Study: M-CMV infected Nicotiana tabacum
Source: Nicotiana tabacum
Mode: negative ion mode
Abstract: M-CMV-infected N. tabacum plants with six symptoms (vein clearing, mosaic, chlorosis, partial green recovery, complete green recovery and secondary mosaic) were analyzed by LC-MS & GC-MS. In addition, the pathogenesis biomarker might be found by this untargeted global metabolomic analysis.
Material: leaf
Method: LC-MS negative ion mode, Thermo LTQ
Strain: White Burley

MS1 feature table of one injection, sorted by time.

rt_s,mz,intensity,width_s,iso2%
211,684.4,1.3e3,2,-
211,364.3,1.0e3,4,-
211,666.4,1.0e3,1,-
211,833.1,8.3e2,4,-
212,365.2,2.9e3,2,-
212,647.2,2.5e3,2,-
212,506.5,9.5e2,2,-
212,305.1,8.4e2,9,-
212,144.2,5.1e3,4,-
212,442.4,2.1e3,2,-
212,250.4,1.5e3,3,-
212,557.0,8.8e2,4,-
212,479.4,8.6e2,3,-
212,510.8,8.3e2,2,-
213,321.1,2.7e3,2,-
213,154.1,2.4e3,3,-
213,335.1,2.0e3,2,-
213,383.0,1.8e3,3,-
213,328.3,1.8e3,2,-
213,929.9,1.2e3,3,-
213,330.3,9.6e2,4,-
213,509.4,9.4e2,8,-
213,427.2,9.0e2,5,-
213,558.0,7.4e2,3,-
213,383.3,1.8e3,4,-
213,96.1,1.3e3,10,-
213,329.3,1.1e3,2,-
214,183.1,3.5e3,3,-
214,239.0,2.5e3,6,-
214,195.0,1.9e3,3,-
214,314.3,1.9e3,3,-
214,221.0,1.2e3,3,-
214,334.3,1.2e3,3,-
214,356.6,1.1e3,8,-
214,536.4,7.8e2,5,-
214,596.6,7.4e2,2,-
214,243.0,3.3e3,3,-
214,837.4,1.6e3,4,-
214,597.7,1.2e3,5,-
214,551.1,1.2e3,3,-
215,241.1,2.7e3,5,-
215,490.4,1.3e3,6,-
215,313.0,8.4e2,4,-
215,389.2,7.8e2,17,-
215,578.1,7.4e2,3,-
215,169.1,3.5e3,2,-
215,507.4,2.3e3,3,-
215,284.3,2.0e3,10,-
215,435.3,1.9e3,2,-
215,286.1,1.4e3,1,-
215,585.1,1.3e3,3,-
215,436.3,9.4e2,4,-
215,573.2,7.8e2,6,-
216,431.3,5.5e3,2,-
216,623.3,3.7e3,2,-
216,299.2,4.4e3,2,-
216,442.3,1.6e3,2,-
216,493.3,8.9e2,5,-
216,443.4,8.3e2,6,-
216,382.2,7.8e2,4,-
216,506.6,7.7e2,4,-
217,835.4,5.9e3,2,-
217,608.5,3.2e3,2,13
217,373.3,1.3e3,4,-
217,983.5,1.3e3,8,-
217,851.4,1.3e3,5,-
217,531.2,8.4e2,4,-
217,524.4,8.3e2,7,-
217,238.4,7.6e2,3,-
217,983.1,8.9e2,5,-
218,789.2,1.2e3,3,-
218,160.3,2.5e3,8,-
218,86.1,1.9e3,24,-
218,250.3,1.4e3,12,-
218,510.3,1.1e3,3,-
218,456.3,9.4e2,5,-
218,626.3,7.6e2,8,-
218,564.7,7.6e2,7,-
219,413.2,6.7e3,2,-
219,331.3,2.1e3,2,-
219,455.4,1.4e3,2,-
219,379.2,1.3e3,4,-
219,479.1,1.2e3,5,-
219,601.2,1.1e3,7,-
219,515.2,1.0e3,3,-
219,264.2,8.8e2,3,-
219,543.5,2.5e3,6,-
219,371.3,2.4e3,2,-
219,215.1,2.4e3,3,-
219,315.3,2.2e3,2,29
219,513.1,2.0e3,1,-
219,456.9,2.0e3,2,-
219,514.3,1.1e3,4,-
219,393.3,1.1e3,4,-
219,487.3,7.6e2,5,-
220,444.4,6.6e3,2,-
220,461.3,2.5e3,2,-
220,468.4,1.4e3,6,-
220,597.4,1.1e3,4,-
220,348.4,9.0e2,8,-
220,925.7,8.2e2,2,-
220,881.1,7.4e2,3,-
220,698.4,4.6e3,4,13
220,407.2,2.0e3,2,-
220,856.7,1.4e3,2,-
220,885.1,1.3e3,2,-
220,842.6,1.2e3,6,-
220,864.9,9.0e2,4,-
220,926.8,8.9e2,2,-
220,882.0,8.8e2,4,-
221,598.1,4.4e3,2,23
221,96.3,2.1e3,3,-
221,499.1,1.6e3,3,-
221,334.4,1.2e3,5,-
221,528.9,1.0e3,4,-
221,705.6,9.7e2,2,-
221,984.5,7.5e2,9,-
221,343.3,3.1e3,4,-
221,499.3,1.3e3,4,-
221,301.2,1.1e3,4,-
221,258.5,9.8e2,11,-
221,965.4,9.6e2,4,-
221,178.1,8.6e2,5,-
222,349.3,3.0e3,2,-
222,517.3,3.0e3,2,-
222,446.3,2.2e3,4,-
222,603.2,2.0e3,3,-
222,851.4,1.5e3,2,-
222,491.4,1.4e3,3,-
222,720.3,1.0e3,2,-
222,492.4,9.1e2,5,-
222,818.5,8.7e2,3,-
222,804.2,8.1e2,4,-
222,221.1,6.3e3,2,-
222,312.2,1.4e3,3,-
222,399.2,1.2e3,5,-
222,350.4,1.2e3,2,-
222,426.2,1.1e3,2,-
222,174.1,8.8e2,3,-
222,355.3,8.6e2,5,-
222,542.8,6.7e3,2,-
222,541.8,4.2e3,3,-
222,373.2,2.0e3,2,-
222,565.2,1.3e3,4,-
222,488.5,1.1e3,9,-
222,586.8,7.7e2,4,-
222,472.3,7.5e2,15,-
223,449.2,4.7e3,4,-
223,411.0,9.9e2,2,-
223,564.5,9.4e2,5,-
224,463.3,2.8e3,3,-
224,509.4,3.9e3,1,-
224,268.1,1.3e3,2,-
224,586.0,8.2e2,6,-
224,459.2,7.6e2,9,-
224,364.3,1.6e3,3,-
225,267.0,3.0e3,3,-
225,803.4,2.5e3,3,-
225,339.2,2.1e3,2,-
225,429.3,1.4e3,2,-
225,275.0,1.2e3,4,-
225,405.3,1.1e3,5,-
225,541.2,9.7e2,3,-
225,465.4,9.3e2,5,-
225,270.2,7.8e2,7,-
225,594.3,7.7e2,4,-
225,243.1,3.4e3,4,-
225,201.1,2.5e3,3,-
225,222.2,1.3e3,10,-
225,625.4,1.0e3,2,-
225,335.0,8.4e2,5,-
226,253.1,6.0e3,2,-
226,321.2,3.2e3,2,-
226,595.3,2.1e3,6,-
226,318.6,1.5e3,17,-
226,337.2,1.4e3,3,-
226,703.4,1.2e3,2,-
226,316.3,9.8e2,3,-
226,437.3,8.8e2,4,-
226,657.1,8.3e2,3,-
226,307.1,3.7e3,2,17
226,516.4,3.2e3,2,-
226,578.4,2.1e3,2,-
226,645.0,1.1e3,2,-
226,580.1,1.0e3,5,-
226,539.2,9.1e2,4,-
226,939.3,8.5e2,2,-
226,319.6,8.4e2,5,-
226,434.7,7.8e2,3,-
226,589.6,7.4e2,3,-
227,424.3,2.1e3,2,-
227,587.4,1.5e3,2,-
227,375.2,1.1e3,9,-
227,289.1,6.1e3,2,-
227,349.3,6.0e3,2,29
227,461.3,3.7e3,2,-
227,387.1,1.5e3,5,-
227,212.2,8.2e2,28,-
228,383.2,2.2e3,2,-
228,415.3,2.1e3,2,-
228,444.4,1.8e3,2,-
228,416.3,1.1e3,2,-
228,394.4,9.6e2,4,-
228,752.6,7.8e2,3,-
228,821.0,5.0e3,4,-
228,313.3,2.1e3,3,-
228,453.2,2.0e3,2,-
229,162.1,6.4e3,2,-
229,408.9,3.1e3,2,-
229,819.4,2.7e3,2,-
229,363.2,1.6e3,4,-
229,347.2,1.4e3,2,-
229,280.6,1.1e3,6,-
229,443.4,1.0e3,2,-
229,475.4,9.7e2,3,-
229,319.4,9.7e2,3,-
229,563.4,9.4e2,10,-
229,361.1,9.0e2,4,-
229,388.1,8.9e2,9,-
229,698.5,8.2e2,3,-
229,505.3,8.0e2,9,-
229,507.4,7.9e2,6,-
229,448.6,7.7e2,2,-
229,857.3,3.8e3,3,-
229,439.2,1.9e3,2,-
229,417.2,1.3e3,2,-
229,441.2,1.2e3,3,-
229,377.2,1.1e3,2,-
229,435.2,9.1e2,6,-
229,317.5,9.0e2,8,-
229,452.3,8.0e2,6,-
230,879.2,1.7e3,3,-
230,859.4,1.2e3,2,-
230,339.2,3.7e3,2,-
230,314.3,7.4e2,4,-
230,823.6,7.3e2,9,-
231,357.2,3.7e3,2,-
231,209.1,1.3e3,3,-
231,323.2,1.1e3,4,-
231,511.1,1.1e3,8,-
231,575.3,7.5e2,4,-
231,257.2,1.7e3,2,-
231,356.6,1.3e3,8,-
231,469.3,8.7e2,8,-
231,636.5,8.0e2,9,-
231,520.4,7.6e2,9,-
232,369.2,4.1e3,2,-
232,368.5,1.8e3,3,-
232,527.4,1.2e3,4,-
232,391.2,1.2e3,4,-
232,282.4,9.5e2,7,-
232,431.3,9.0e2,4,-
232,447.1,8.8e2,7,-
232,432.3,8.6e2,3,-
232,488.3,8.3e2,8,-
232,743.4,7.6e2,5,-
232,325.2,7.2e3,2,-
232,301.3,5.2e3,2,-
232,453.3,1.2e3,3,-
232,509.5,8.6e2,3,-
233,821.3,2.7e3,3,-
233,510.6,1.9e3,9,-
233,412.8,1.6e3,2,-
233,220.1,1.6e3,3,-
233,174.0,1.1e3,3,-
233,188.0,9.7e2,4,-
233,796.5,7.3e2,3,-
233,541.9,2.9e3,3,-
233,564.9,1.9e3,3,-
233,587.2,1.1e3,2,-
233,595.3,1.0e3,3,-
233,586.5,1.0e3,3,-
233,849.4,1.0e3,4,-
233,587.9,8.2e2,4,-
234,542.5,5.0e3,3,-
234,827.5,2.2e3,2,-
234,541.3,1.7e3,9,-
234,312.5,1.0e3,7,-
234,409.6,9.1e2,3,-
234,512.2,8.9e2,3,-
234,533.9,8.4e2,6,-
234,590.6,7.9e2,10,-
234,291.2,3.8e3,3,-
234,471.2,1.1e3,7,-
234,231.0,9.3e2,8,-
234,403.4,8.7e2,3,-
234,140.1,7.9e2,8,-
235,659.3,2.8e3,2,-
235,374.2,7.9e2,18,-
235,569.0,7.7e2,11,-
235,146.0,6.2e3,124,-
235,445.4,1.6e3,2,-
235,273.0,1.4e3,4,-
235,247.0,1.0e3,19,-
235,566.0,9.2e2,6,-
235,388.2,9.0e2,5,-
235,477.3,7.4e2,3,-
236,579.1,1.2e3,4,-
236,557.1,9.0e2,2,-
236,278.2,8.9e2,3,-
236,348.2,8.4e2,11,-
236,628.7,8.2e2,6,-
236,734.5,7.8e2,3,-
236,236.3,7.8e2,13,-
236,377.1,7.5e2,5,-
236,254.5,4.1e3,12,-
236,467.3,1.5e3,9,-
236,265.2,1.5e3,3,-
237,425.0,7.0e3,2,-
237,469.0,3.9e3,5,-
237,334.5,1.4e3,20,-
237,340.2,1.0e3,5,-
237,206.2,9.8e2,11,-
237,509.0,9.6e2,7,-
237,442.9,8.5e2,3,-
237,512.0,7.5e2,2,-
237,542.3,3.4e3,3,-
237,468.6,3.4e3,3,-
237,201.1,2.9e3,3,-
237,249.1,2.1e3,3,-
237,364.8,1.3e3,2,-
237,803.3,1.3e3,4,-
237,564.6,1.1e3,3,-
237,463.1,1.0e3,3,-
237,474.1,9.0e2,2,-
237,434.5,8.8e2,11,-
237,485.2,8.0e2,2,-
237,465.2,7.5e2,2,-
238,301.3,1.1e3,2,-
238,606.9,1.0e3,2,-
238,224.1,8.6e2,4,-
238,446.6,8.2e2,6,-
238,613.6,7.9e2,4,-
238,525.1,7.6e2,7,-
238,517.3,3.5e3,3,-
238,601.5,2.2e3,3,-
238,300.3,1.4e3,2,-
238,286.3,9.9e2,3,-
238,440.6,9.3e2,8,-
238,387.3,8.9e2,6,-
238,431.2,8.4e2,11,-
238,217.0,8.2e2,13,-
239,345.2,1.2e3,5,-
239,287.2,1.0e3,5,-
239,373.1,2.6e3,2,-
239,536.4,1.4e3,3,-
239,389.2,1.2e3,6,-
239,533.2,9.7e2,12,-
239,537.4,9.1e2,2,-
239,456.9,9.1e2,3,-
240,409.2,1.5e3,2,-
240,841.1,1.2e3,3,-
240,863.3,9.3e2,3,-
240,354.3,8.8e2,9,-
240,475.2,8.6e2,6,-
240,229.9,7.8e2,14,-
240,657.1,7.7e2,4,-
240,805.4,3.9e3,2,-
240,489.3,2.3e3,2,-
240,393.1,1.0e3,5,-
240,849.4,9.9e2,3,-
240,579.4,7.9e2,11,-
241,265.1,6.8e3,2,-
241,563.3,3.1e3,2,-
241,426.2,1.3e3,2,-
241,96.1,1.3e3,7,-
241,479.2,8.9e2,8,-
241,476.9,8.2e2,3,-
241,324.1,7.5e2,6,-
241,333.2,2.9e3,2,-
241,310.1,2.7e3,2,-
241,251.0,1.8e3,5,-
241,312.2,1.2e3,11,-
241,486.2,1.0e3,6,-
241,411.1,8.2e2,9,-
241,634.4,7.5e2,8,-
242,482.3,4.6e3,3,-
242,337.3,3.1e3,2,-
242,375.0,2.1e3,2,-
242,331.2,1.4e3,3,-
242,347.2,1.2e3,6,-
242,415.1,1.0e3,8,-
242,397.2,9.1e2,3,-
242,398.4,8.4e2,2,-
242,437.1,7.9e2,6,-
242,247.9,7.3e2,6,-
242,371.2,4.8e3,2,-
242,277.2,3.3e3,2,-
242,474.4,1.3e3,3,-
242,835.4,1.0e3,2,-
242,318.2,9.5e2,6,-
242,851.5,8.4e2,7,-
243,491.4,3.0e3,3,-
243,673.4,2.0e3,2,-
243,430.2,8.3e2,10,-
243,408.4,8.2e2,7,-
243,663.2,7.9e2,5,-
243,521.2,7.5e2,7,-
243,499.2,7.5e2,2,-
243,395.2,1.7e3,3,-
